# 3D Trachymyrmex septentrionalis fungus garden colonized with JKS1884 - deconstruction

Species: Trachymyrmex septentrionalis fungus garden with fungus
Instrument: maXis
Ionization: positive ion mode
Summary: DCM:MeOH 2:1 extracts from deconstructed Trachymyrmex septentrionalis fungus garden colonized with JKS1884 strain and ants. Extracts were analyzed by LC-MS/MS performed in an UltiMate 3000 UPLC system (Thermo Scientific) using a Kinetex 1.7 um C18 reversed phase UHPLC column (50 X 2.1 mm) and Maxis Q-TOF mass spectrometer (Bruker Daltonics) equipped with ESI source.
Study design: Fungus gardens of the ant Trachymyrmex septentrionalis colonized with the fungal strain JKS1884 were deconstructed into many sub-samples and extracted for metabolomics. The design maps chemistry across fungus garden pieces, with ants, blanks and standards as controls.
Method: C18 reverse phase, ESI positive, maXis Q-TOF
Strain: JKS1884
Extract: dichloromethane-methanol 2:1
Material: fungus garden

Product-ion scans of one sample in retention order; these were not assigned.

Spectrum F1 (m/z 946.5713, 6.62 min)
mass = 256.1296,282.1787,341.1815,342.1846,395.2668,454.2657,455.2661,456.2705,524.3088,567.3508,583.3213,652.3691,667.3764,668.3828,752.4302,753.4380,769.4824,770.4835,771.4850,837.4803,838.4875,839.4890
rel_int = 9.6,19.6,38.2,10.7,13.4,27.5,6.5,5.2,14.5,5.2,4.9,7.8,34.8,8.6,33.2,12.0,100.0,43.0,10.4,27.6,17.4,5.8

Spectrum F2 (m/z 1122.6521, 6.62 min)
mass = 226.1204,256.1294,341.1801,342.1838,412.2581,454.2687,455.2677,468.2843,582.3152,583.3325,667.3765,668.3768,669.3819,681.3962,682.3965,752.4317,753.4351,754.4406,837.4836,838.4897,839.4926,924.5314
rel_int = 8.1,12.9,70.6,14.4,8.2,100.0,26.4,11.7,12.4,9.2,64.6,21.1,12.5,11.7,9.4,99.8,31.3,13.4,79.2,28.5,13.2,16.8

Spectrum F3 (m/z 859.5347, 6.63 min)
mass = 256.1285,296.1984,327.1996,355.1968,356.1965,381.2508,426.2673,440.2509,454.2643,455.2685,509.3053,511.3199,565.3665,626.4244,627.4227,639.3785,650.4160,667.3772,668.3827,738.4164,823.4712,824.4682
rel_int = 35.6,29.2,11.9,58.0,22.9,33.0,23.3,18.1,100.0,21.8,26.8,9.8,12.8,99.1,36.1,10.7,10.2,41.4,13.2,20.1,26.4,15.4

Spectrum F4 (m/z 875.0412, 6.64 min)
mass = 256.1298,296.1987,355.1974,369.2136,381.2496,440.2485,442.2651,454.2669,455.2697,468.2819,509.3079,582.3190,612.4094,626.4245,627.4238,640.4348,667.3781,681.3903,682.3948,752.4247,823.4699,837.4886
rel_int = 34.3,18.0,40.5,52.5,39.8,50.5,21.7,100.0,32.2,21.7,21.1,19.7,14.0,93.2,37.6,18.2,29.2,68.5,21.9,14.1,14.2,23.8

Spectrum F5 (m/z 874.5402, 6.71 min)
mass = 270.1445,296.1988,369.2120,370.2174,381.2483,382.2532,442.2652,454.2667,455.2682,468.2841,509.3078,582.3262,626.4227,627.4293,648.4043,666.4236,681.3903,682.3948,737.4573,752.4298,837.4838,838.4918
rel_int = 20.2,21.9,42.9,10.2,27.5,8.7,15.6,100.0,23.8,9.6,19.2,12.2,80.7,28.4,9.0,9.0,54.3,21.9,7.6,17.7,16.5,8.0

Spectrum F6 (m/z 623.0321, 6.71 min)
mass = 287.9484,289.9420,290.9277,291.9377,296.1963,329.9619,331.9516,351.9591,353.9571,393.9708,395.9648,413.9755,415.9715,455.9857,457.9809,475.9930,477.9900,540.0061,541.0114,558.0174,559.0171,623.0310
rel_int = 4.5,8.9,6.8,5.4,7.4,4.4,11.0,11.0,4.6,24.7,5.3,17.0,14.5,22.5,5.0,24.8,39.6,94.1,12.2,35.5,4.1,100.0

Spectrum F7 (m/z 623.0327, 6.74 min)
mass = 125.9926,269.9358,289.9442,290.9284,331.9527,333.9516,351.9595,353.9539,393.9694,395.9623,413.9756,415.9701,455.9861,457.9835,475.9943,477.9886,478.9919,540.0061,541.0074,558.0179,559.0214,623.0331
rel_int = 4.5,5.6,6.0,5.0,9.1,4.6,10.2,5.9,18.5,4.6,12.9,14.3,18.7,7.3,22.0,42.2,5.6,100.0,13.4,30.5,5.0,93.7

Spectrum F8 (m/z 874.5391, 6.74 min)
mass = 270.1430,296.1947,369.2141,371.2239,381.2451,442.2622,454.2664,468.2803,469.2858,483.3063,484.3133,509.3045,596.3386,612.4114,613.4099,626.4224,681.3936,695.4091,696.4134,766.4478,837.4818,851.5139
rel_int = 32.3,17.7,55.0,10.0,29.5,15.6,20.5,100.0,18.9,28.5,18.9,14.8,13.4,50.4,18.8,34.2,25.7,27.8,10.7,9.1,13.0,9.6

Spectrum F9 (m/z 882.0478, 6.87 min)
mass = 270.1464,296.1970,369.2130,370.2135,371.2175,381.2514,384.2257,437.1917,439.3126,442.2596,468.2826,469.2843,509.3015,541.3322,626.4261,627.4147,666.4122,669.3920,695.4160,696.4157,751.4865,851.4951
rel_int = 21.3,17.3,43.1,15.4,7.2,23.5,7.5,11.4,7.4,21.6,100.0,27.2,9.1,7.3,67.3,15.9,7.8,10.7,29.5,14.8,8.2,12.4

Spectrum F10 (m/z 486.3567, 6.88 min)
mass = 107.0919,119.0869,121.0984,147.1147,155.0871,157.1026,159.0815,163.1451,173.0959,173.1301,175.1151,187.1481,189.0900,191.1043,197.1362,241.1561,263.0466,264.0466,284.3292,319.1077,375.1715,376.1736
rel_int = 9.4,10.2,11.2,13.5,23.6,43.2,13.7,9.3,37.0,14.3,25.6,14.8,12.2,10.5,13.0,11.1,53.1,10.6,10.7,61.7,100.0,28.5

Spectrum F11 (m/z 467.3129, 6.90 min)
mass = 105.0760,121.0621,133.0871,135.1134,137.1016,160.1168,163.0720,173.0938,201.1387,211.1436,234.1978,237.1505,259.0725,285.3315,299.0395,304.2677,389.2068,391.2715,465.2581,465.2979,465.3352,467.3100
rel_int = 5.6,5.0,5.6,5.2,5.0,4.5,4.2,4.7,4.2,4.5,4.1,4.1,6.2,4.5,4.3,5.2,4.5,4.6,5.2,12.1,16.3,100.0

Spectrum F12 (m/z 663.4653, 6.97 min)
mass = 111.0062,127.1206,140.1400,153.0553,171.0636,178.0464,195.0929,220.1357,221.1164,252.1200,263.1259,281.1261,293.1298,317.1754,323.1905,335.2298,335.2934,337.2179,349.1827,351.2204,622.0205,663.4659
rel_int = 0.9,0.7,0.8,1.0,0.7,0.7,0.7,0.9,0.9,0.8,1.2,1.2,1.0,0.7,0.7,1.3,1.0,0.8,0.8,0.8,1.3,100.0

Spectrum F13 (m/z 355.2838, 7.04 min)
mass = 95.0894,100.1117,107.0899,109.1057,123.1181,133.1002,135.1158,161.1293,245.2314,263.2335,296.3291,297.3394,338.3771,339.3779,340.3765,355.2809
rel_int = 5.0,3.9,6.7,5.0,4.5,3.4,5.2,6.6,5.4,8.1,59.4,15.6,80.4,19.0,3.6,100.0

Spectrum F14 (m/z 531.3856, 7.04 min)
mass = 105.0394,119.0915,144.1007,149.0931,175.1116,184.0773,216.1225,229.1207,231.1316,251.0488,253.1152,307.1053,327.1969,363.1760,379.2151,398.2341,399.2401,419.2480,433.3047,465.2973,467.3022,531.3867
rel_int = 2.1,2.5,2.0,3.1,2.6,2.3,2.0,5.4,2.4,2.2,3.8,4.0,3.0,11.9,2.3,2.2,2.2,2.7,6.2,3.1,2.9,100.0

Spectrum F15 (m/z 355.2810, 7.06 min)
mass = 296.3299,297.3336,338.3763,339.3805,355.2807
rel_int = 42.3,8.5,100.0,25.2,78.7

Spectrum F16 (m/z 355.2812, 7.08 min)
mass = 296.3310,297.3314,338.3777,339.3824,355.2796
rel_int = 32.1,6.6,100.0,18.2,26.3

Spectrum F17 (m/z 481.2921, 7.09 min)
mass = 97.0296,141.1465,184.1340,187.0384,198.1080,213.1455,214.1244,242.1463,252.0592,270.2082,298.3507,310.1054,315.2262,355.2260,356.2134,367.8213,371.2274,371.7900,379.1894,479.2726,479.3502,481.2900
rel_int = 4.4,3.6,3.7,27.3,3.3,4.3,3.9,3.5,3.6,5.2,3.4,3.6,4.8,57.3,6.8,3.8,8.5,3.3,6.8,14.6,52.4,100.0

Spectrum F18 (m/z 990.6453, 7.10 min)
mass = 142.9506,211.1449,257.1246,282.1826,343.2534,354.2366,459.2130,461.2510,465.2549,481.3341,497.2598,512.3373,519.2327,519.2650,520.2654,531.2914,624.5086,723.4098,744.5023,745.5096,930.6143,990.6492
rel_int = 3.8,4.3,3.1,3.1,3.4,3.1,3.2,3.0,3.0,3.9,3.1,3.4,3.1,7.5,5.4,4.0,3.1,3.7,10.9,4.9,3.6,100.0

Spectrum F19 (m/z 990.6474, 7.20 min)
mass = 139.0627,156.0251,173.1274,175.1013,198.0800,251.1320,377.3165,459.3330,480.2692,529.2968,531.2836,549.3691,560.2965,624.4092,717.6740,744.4226,744.5037,745.5190,930.6239,931.6442,987.6440,990.6494
rel_int = 1.6,1.4,1.2,1.2,1.2,1.7,1.3,1.2,1.2,1.2,1.2,1.2,1.3,1.7,1.3,1.2,5.5,3.7,3.3,2.4,1.2,100.0

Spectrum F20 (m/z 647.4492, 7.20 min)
mass = 175.1095,195.0990,208.1082,209.1116,219.1302,247.1301,248.1351,249.1387,251.1224,281.1340,317.2112,333.1995,335.2234,353.2277,547.3596,645.4282,647.4504
rel_int = 5.0,12.3,4.3,8.6,5.3,100.0,6.7,4.7,10.5,24.0,5.3,4.9,5.6,6.3,5.3,7.8,13.2

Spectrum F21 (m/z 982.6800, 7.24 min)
mass = 118.1232,213.1974,255.1708,270.1801,270.2210,271.2222,286.2347,328.2414,340.2604,341.2709,346.2581,368.2525,369.2576,459.3447,467.3223,468.3268,524.3430,525.3464,526.3411,637.4288,638.4318
rel_int = 4.1,14.2,20.0,7.1,11.9,4.0,8.3,4.6,37.0,5.4,16.9,100.0,21.6,7.1,82.8,25.5,70.5,21.7,7.1,15.0,6.8

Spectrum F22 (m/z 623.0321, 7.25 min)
mass = 287.9463,289.9442,331.9541,349.9656,351.9604,353.9579,373.9608,391.9746,393.9703,395.9661,413.9763,415.9743,455.9885,457.9842,475.9914,477.9894,478.9881,540.0062,541.0081,558.0157,559.0186,623.0325
rel_int = 6.1,7.2,11.6,4.3,8.9,5.8,6.0,4.1,21.5,5.9,15.2,15.0,17.6,5.7,23.3,41.2,4.6,100.0,12.0,34.6,4.7,87.0

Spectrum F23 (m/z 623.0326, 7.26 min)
mass = 269.9353,287.9460,289.9440,329.9562,331.9532,333.9467,351.9604,353.9558,373.9620,393.9702,395.9667,413.9748,415.9739,455.9887,457.9850,475.9947,477.9892,478.9878,540.0052,541.0098,558.0149,623.0323
rel_int = 4.8,6.3,7.7,4.6,12.6,4.8,9.2,5.4,6.9,25.0,5.3,17.0,15.6,19.5,8.2,27.4,35.3,5.2,100.0,14.1,34.8,90.3

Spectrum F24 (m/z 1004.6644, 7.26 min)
mass = 155.1229,195.1004,195.1347,217.1404,294.9062,295.1634,337.3055,351.2150,425.9732,449.2754,453.2419,453.3161,479.3555,545.3260,716.4006,758.5070,760.4996,870.5182,891.9489,989.7741,1002.6414,1004.6682
rel_int = 2.3,1.9,2.4,1.9,2.2,1.8,1.9,2.4,2.6,1.8,2.4,2.0,2.1,2.0,1.9,8.7,1.9,1.8,1.8,1.9,5.9,100.0

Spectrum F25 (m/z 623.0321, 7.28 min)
mass = 287.9466,289.9423,290.9254,329.9609,331.9539,351.9604,352.9496,353.9551,373.9609,393.9717,395.9662,413.9755,415.9723,455.9862,457.9826,475.9952,477.9889,478.9864,540.0068,541.0104,558.0167,623.0328
rel_int = 5.1,8.2,5.4,5.5,13.1,9.6,6.3,6.0,5.5,26.8,5.2,18.2,16.5,20.4,7.3,25.7,41.5,5.3,100.0,13.1,38.0,82.9

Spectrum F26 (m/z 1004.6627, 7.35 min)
mass = 758.5162,759.5160,760.5300,944.6428,945.6432,1004.6649
rel_int = 5.8,2.2,0.8,1.4,0.6,100.0

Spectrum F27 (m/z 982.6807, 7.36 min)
mass = 213.1976,255.1706,270.1824,270.2168,271.2173,340.2592,341.2598,346.2551,368.2535,369.2545,439.3300,459.3451,467.3217,468.3273,469.3214,481.2821,498.3520,516.3602,524.3455,525.3465,637.4285,736.5209
rel_int = 15.3,24.6,5.9,19.9,5.8,27.5,7.3,12.8,100.0,23.2,6.5,11.9,80.0,19.4,7.2,4.1,4.1,11.2,51.7,16.4,13.3,5.0

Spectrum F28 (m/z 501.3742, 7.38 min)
mass = 115.0775,117.0704,118.0891,119.0827,147.1138,191.1074,195.0983,221.1384,236.1501,241.1920,255.1641,264.1675,285.2173,317.2102,345.1960,354.1848,422.4011,499.3431,501.3755
rel_int = 4.3,3.5,4.4,3.1,4.0,3.6,3.9,3.2,3.4,3.5,3.6,5.5,3.2,3.2,3.4,5.1,5.3,39.4,100.0

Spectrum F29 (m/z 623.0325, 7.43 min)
mass = 269.9397,287.9455,289.9417,290.9270,291.9396,331.9513,351.9628,353.9563,393.9716,395.9664,413.9768,415.9712,455.9875,457.9837,475.9933,477.9898,478.9915,540.0063,541.0073,558.0176,559.0165,623.0316
rel_int = 5.4,5.1,7.0,5.2,4.5,10.6,10.1,4.2,25.5,4.4,14.1,17.0,20.7,5.4,22.6,39.8,4.3,97.6,15.4,35.8,4.6,100.0

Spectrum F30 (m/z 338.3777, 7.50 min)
mass = 111.1124,152.1446,169.0103,179.0339,181.0506,183.0365,184.0767,199.1152,200.0862,210.1122,231.1337,233.1508,238.0915,267.1205,284.3474,324.3690,336.1888,338.3785
rel_int = 2.9,2.5,2.6,2.8,2.2,2.2,2.4,2.6,2.5,2.9,3.8,3.0,2.5,2.8,2.5,2.3,2.6,100.0

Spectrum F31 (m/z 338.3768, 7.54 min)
mass = 119.0872,122.0330,149.1383,151.1497,181.0827,184.0730,200.0502,201.0160,220.0061,227.1070,238.1265,258.1666,306.1638,323.1151,338.3779
rel_int = 2.1,2.8,2.6,2.2,2.0,1.8,2.4,1.6,1.7,1.7,2.1,2.4,2.0,2.2,100.0

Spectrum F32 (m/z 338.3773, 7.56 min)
mass = 95.0893,184.0759,187.1186,198.1880,301.1496,322.3610,338.3764
rel_int = 2.3,1.8,1.7,1.8,1.5,1.4,100.0

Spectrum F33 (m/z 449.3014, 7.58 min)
mass = 147.1181,150.0458,159.1169,184.0753,212.9112,236.1366,245.1637,251.1883,263.0698,318.3211,321.2358,324.1484,326.3893,340.2343,347.1819,447.2851,449.3032
rel_int = 5.6,9.1,8.2,6.6,6.4,5.2,5.2,7.4,5.8,5.5,5.1,6.1,6.5,7.5,6.2,7.8,100.0

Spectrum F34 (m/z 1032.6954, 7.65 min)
mass = 175.1487,181.1248,419.2257,436.3018,566.3804,667.4213,758.5164,759.5260,778.5249,944.6333,945.6528,1030.6428,1032.6938
rel_int = 0.6,0.7,0.5,0.7,0.7,0.6,7.9,2.6,0.5,0.8,0.8,0.7,100.0

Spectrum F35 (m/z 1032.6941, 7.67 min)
mass = 103.0630,227.1500,251.1221,326.3701,335.2210,465.2971,497.3143,517.2840,519.3279,531.3283,577.5168,578.5151,591.4685,591.5120,687.4703,715.4691,717.3580,758.5101,824.5650,1029.7023,1030.6696,1032.7002
rel_int = 5.9,5.6,6.5,8.0,14.1,6.0,7.2,9.3,5.7,9.0,9.0,8.8,5.9,5.6,5.6,7.3,5.6,7.4,6.6,6.9,8.0,100.0

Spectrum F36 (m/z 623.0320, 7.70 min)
mass = 289.9434,290.9292,331.9536,351.9593,353.9541,393.9703,413.9769,415.9723,455.9883,457.9836,475.9929,477.9895,478.9854,540.0055,541.0084,558.0165,623.0316
rel_int = 6.8,4.0,11.2,7.8,4.2,22.7,13.8,14.5,19.3,6.5,22.8,37.2,5.1,97.1,10.8,35.4,100.0

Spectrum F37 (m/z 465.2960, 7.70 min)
mass = 107.0866,155.0833,175.1157,187.1555,211.1505,213.1614,241.1903,255.2188,255.2964,277.2191,284.3399,288.2420,299.0628,327.1781,423.2821,426.3413,428.3547,437.2891,447.2812,463.2817,463.3126,465.2968
rel_int = 7.6,6.4,5.2,6.3,4.7,4.8,9.2,4.6,4.9,5.0,4.8,4.7,4.9,5.2,5.7,6.2,8.7,6.5,9.7,5.4,8.5,100.0

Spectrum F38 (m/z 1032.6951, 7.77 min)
mass = 145.0961,164.1187,181.0461,203.1779,251.1824,323.2286,347.1821,357.2048,411.3283,449.2858,451.3226,459.2337,464.2860,499.3347,588.3570,589.3519,592.6743,593.6937,725.4445,758.5090,759.5205,1032.6943
rel_int = 2.0,2.0,1.6,1.8,1.7,1.6,1.9,1.6,3.4,1.9,2.3,2.0,1.9,1.7,1.6,2.1,2.5,2.5,1.6,7.8,3.2,100.0

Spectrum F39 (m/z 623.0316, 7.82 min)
mass = 289.9404,290.9309,331.9539,351.9586,353.9535,373.9665,393.9711,395.9656,413.9767,415.9725,455.9876,457.9857,475.9936,477.9875,478.9885,540.0048,541.0099,558.0181,620.7042,623.0325
rel_int = 5.1,6.0,11.2,6.2,5.9,4.7,21.9,4.2,16.0,13.9,17.7,6.5,23.1,37.9,4.2,99.9,12.3,36.8,7.4,100.0

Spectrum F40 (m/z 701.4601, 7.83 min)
mass = 184.0740,207.0994,211.0578,223.1304,263.1269,267.1192,333.2031,335.1413,389.2225,391.2120,391.2446,423.2317,446.2613,463.2654,475.2677,487.2692,527.2983,567.3296,573.3377,575.3544,613.3654,655.4160
rel_int = 100.0,43.5,44.2,33.7,66.8,35.2,44.3,34.5,34.4,33.1,42.3,43.8,43.4,82.0,38.5,83.7,70.4,37.5,50.7,57.9,53.0,37.1

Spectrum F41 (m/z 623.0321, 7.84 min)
mass = 245.9357,289.9413,291.9387,329.9601,331.9527,333.9492,351.9587,353.9563,373.9659,393.9704,413.9779,415.9731,455.9895,457.9821,475.9942,477.9893,478.9899,540.0073,541.0100,558.0173,620.7094,623.0322
rel_int = 4.4,5.9,5.0,5.0,7.8,5.1,6.8,7.1,5.7,18.0,14.6,11.2,17.8,5.2,23.7,41.0,4.2,100.0,13.3,34.5,7.3,87.1

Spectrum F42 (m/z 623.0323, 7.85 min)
mass = 269.9354,287.9472,289.9434,290.9265,329.9564,331.9522,333.9496,351.9613,353.9551,393.9705,413.9754,415.9755,455.9885,457.9842,475.9932,477.9891,478.9917,540.0063,541.0096,558.0172,620.7048,623.0318
rel_int = 7.3,4.8,9.0,5.5,4.7,10.9,5.3,10.1,4.9,24.6,15.9,16.6,16.5,8.3,25.5,37.6,5.1,100.0,12.8,32.6,7.0,87.4

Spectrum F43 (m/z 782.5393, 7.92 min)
mass = 184.0739,185.0425,201.0367,202.0426,203.0541,312.1183,313.1246,320.2548,390.2950,404.3144,554.3338,582.3621,583.3672,612.3776,782.5417
rel_int = 100.0,5.7,25.1,4.1,14.0,5.7,6.7,11.0,11.7,8.9,7.0,5.1,5.6,4.9,16.9

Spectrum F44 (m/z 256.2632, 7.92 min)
mass = 97.1072,103.0561,107.0515,109.0370,121.0620,128.0369,172.0948,175.0918,238.2549,256.2614
rel_int = 9.8,6.1,5.4,6.6,7.3,5.3,5.0,5.1,26.0,100.0

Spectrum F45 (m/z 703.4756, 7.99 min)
mass = 184.0735,209.1149,211.0589,223.1306,247.1314,303.1575,311.1485,317.2074,335.2219,351.1768,375.1790,391.2457,463.2670,475.2659,486.2970,503.2969,527.2960,528.3001,597.3740,598.3825,615.3867,616.3889
rel_int = 34.1,28.1,28.2,38.9,24.0,43.7,26.7,22.8,46.2,37.8,20.4,50.1,58.4,25.2,38.5,25.1,62.7,20.0,44.9,20.2,100.0,25.8

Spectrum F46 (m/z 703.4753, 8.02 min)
mass = 184.0745,207.0976,209.1152,211.0566,223.1283,263.1248,323.1446,335.1447,335.2204,391.2075,391.2432,445.2552,446.2623,463.2670,464.2669,475.2664,487.2644,488.2709,557.3472,575.3583,576.3577,615.3880
rel_int = 33.7,21.8,11.1,20.6,17.8,23.2,11.0,18.1,15.6,12.2,14.6,24.3,29.7,79.2,20.4,22.5,100.0,28.6,17.4,46.1,14.8,38.2

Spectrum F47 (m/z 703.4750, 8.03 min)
mass = 184.0731,207.1003,211.0569,223.1300,263.1264,317.2101,322.1355,335.1443,335.2169,391.2410,407.2381,423.2346,435.2337,445.2549,446.2619,463.2647,487.2670,488.2684,557.3458,575.3527,576.3587,615.3871
rel_int = 36.1,27.8,17.2,11.5,33.1,14.3,11.4,20.5,28.3,16.2,17.3,17.7,16.6,13.6,17.7,48.0,100.0,26.9,25.7,51.6,18.4,20.9

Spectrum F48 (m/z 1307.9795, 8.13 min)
mass = 451.3171,452.3209,453.3237,469.3277,470.3317,879.6470,880.6511
rel_int = 100.0,29.5,4.4,23.6,7.0,8.5,5.2

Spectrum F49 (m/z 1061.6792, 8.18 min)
mass = 317.2068,349.1967,573.3386,589.3320,601.3443,617.3660,627.3499,629.3713,643.3794,683.4500,715.4448,733.4559,741.4641,755.4664,769.4785,813.4753,867.5504,901.5690,902.5791,973.5844,974.5861,1061.6749
rel_int = 9.9,11.5,12.5,10.0,11.0,14.8,10.9,18.4,12.5,9.9,15.1,13.3,16.9,18.1,12.1,15.4,10.4,17.6,11.5,31.8,37.3,100.0

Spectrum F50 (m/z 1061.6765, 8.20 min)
mass = 121.1039,333.2062,459.2676,555.3294,571.3253,585.3660,589.3339,601.3618,603.3517,613.3362,629.3687,641.3601,727.4249,731.4598,755.4401,773.4558,774.4555,901.5620,933.5562,934.5502,973.5890,1061.6792
rel_int = 17.4,23.6,15.9,15.7,13.7,16.8,13.9,14.0,15.4,14.7,14.5,15.6,14.5,14.4,16.6,14.6,17.4,25.1,17.8,14.6,18.6,100.0

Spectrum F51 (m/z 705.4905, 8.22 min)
mass = 184.0737,207.0989,211.0570,223.1308,263.1256,267.1216,311.1467,335.2168,351.1776,391.2444,445.2557,446.2612,463.2666,464.2686,475.2651,487.2656,488.2693,557.3447,575.3558,599.3937,617.4006,618.4037
rel_int = 25.0,17.1,29.4,36.9,15.4,15.5,25.3,21.1,26.7,18.3,22.2,21.7,100.0,23.1,22.4,67.8,19.1,17.4,37.0,16.6,85.4,28.0

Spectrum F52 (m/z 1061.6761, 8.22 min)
mass = 333.2013,340.3961,571.3268,589.3311,601.3439,603.3477,613.3389,627.3407,629.3630,739.4371,741.4473,755.4496,773.4510,813.4772,899.5579,901.5697,933.5507,934.5535,973.5954,974.5969,1059.6885,1061.6849
rel_int = 15.4,17.9,17.3,23.1,18.9,15.0,18.0,16.7,17.3,15.1,14.9,17.6,20.7,15.4,16.1,16.5,29.2,30.4,25.5,17.5,18.4,100.0

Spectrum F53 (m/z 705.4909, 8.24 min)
mass = 184.0734,207.0995,223.1305,263.1253,335.1476,335.2176,391.2431,423.2338,435.2341,446.2615,463.2657,464.2699,475.2668,487.2664,488.2707,557.3459,559.3589,575.3549,576.3572,577.3691,617.4019,618.4045
rel_int = 20.1,32.4,21.1,39.6,28.0,19.9,14.8,36.7,27.8,14.5,90.8,24.7,15.4,100.0,25.0,44.7,16.6,73.0,22.6,38.4,41.5,17.2

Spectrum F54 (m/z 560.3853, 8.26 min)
mass = 197.0367,291.0781,347.1394,348.1446,403.2024,404.2055,459.2636,460.2662,515.3292,516.3309
rel_int = 5.4,12.2,45.2,13.6,100.0,28.5,34.0,14.4,13.0,6.5

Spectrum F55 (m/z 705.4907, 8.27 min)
mass = 184.0730,185.0795,207.1000,263.1297,279.1243,335.1462,377.1949,423.2304,435.2339,447.2340,448.2398,449.2408,487.2682,543.3684,544.3809,557.3508,558.3889,559.3644,575.3547,577.3687,578.3711,705.4865
rel_int = 80.1,6.2,16.3,14.2,6.0,16.6,7.5,10.9,13.1,100.0,31.0,6.0,11.2,17.3,7.7,13.2,6.3,9.9,21.3,40.1,18.5,8.8

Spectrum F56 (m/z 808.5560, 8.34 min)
mass = 146.9808,184.0762,201.0370,203.0483,312.1274,340.3905,346.2711,384.1621,386.1753,419.3250,484.3441,599.5044,623.5056,625.5204,638.3777,664.3411,664.4005,665.4084,666.4094,790.5419,791.5406,808.5513
rel_int = 15.7,33.1,7.2,6.1,5.3,6.3,5.3,6.6,5.3,5.6,5.9,8.4,7.9,8.5,6.4,6.6,100.0,38.0,9.3,9.0,11.4,11.6

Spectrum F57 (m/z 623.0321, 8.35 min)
mass = 289.9435,331.9545,349.9638,351.9608,353.9568,373.9598,393.9686,413.9777,415.9732,455.9881,457.9810,475.9898,477.9893,478.9865,540.0062,541.0095,558.0162,559.0211,620.7064,623.0324
rel_int = 5.2,10.1,4.3,9.1,4.8,4.4,24.2,17.0,12.5,19.5,5.9,19.6,38.5,4.7,100.0,12.2,36.3,5.1,28.6,92.9

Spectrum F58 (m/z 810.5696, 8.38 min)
mass = 184.0737,185.0434,201.0368,202.0420,203.0523,295.1136,312.1168,313.1251,330.1516,348.2869,418.3287,432.3419,448.3410,582.3611,610.3865,611.4012,640.4023,664.4052,665.4059,792.5521,808.5648,810.5699
rel_int = 26.7,17.4,100.0,18.2,59.2,10.9,26.1,32.7,12.6,54.1,42.9,45.4,13.1,26.6,17.7,26.3,26.7,73.1,40.9,14.3,14.8,92.0

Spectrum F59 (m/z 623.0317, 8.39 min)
mass = 125.9930,287.9479,289.9394,309.9500,329.9580,331.9527,351.9564,353.9550,393.9716,413.9772,415.9757,455.9889,457.9807,475.9936,477.9898,478.9934,540.0054,541.0083,558.0179,559.0209,620.7083,623.0311
rel_int = 4.6,4.4,5.3,4.5,5.3,11.4,7.5,7.4,15.3,12.5,12.0,18.0,7.5,21.7,38.1,4.3,98.3,11.9,30.5,4.9,26.9,100.0

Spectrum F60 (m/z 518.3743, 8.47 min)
mass = 249.0658,305.1306,306.1338,361.1917,362.1935,363.1925,417.2548,418.2559,473.3142
rel_int = 5.4,25.5,6.6,100.0,19.5,4.4,29.3,9.7,10.5
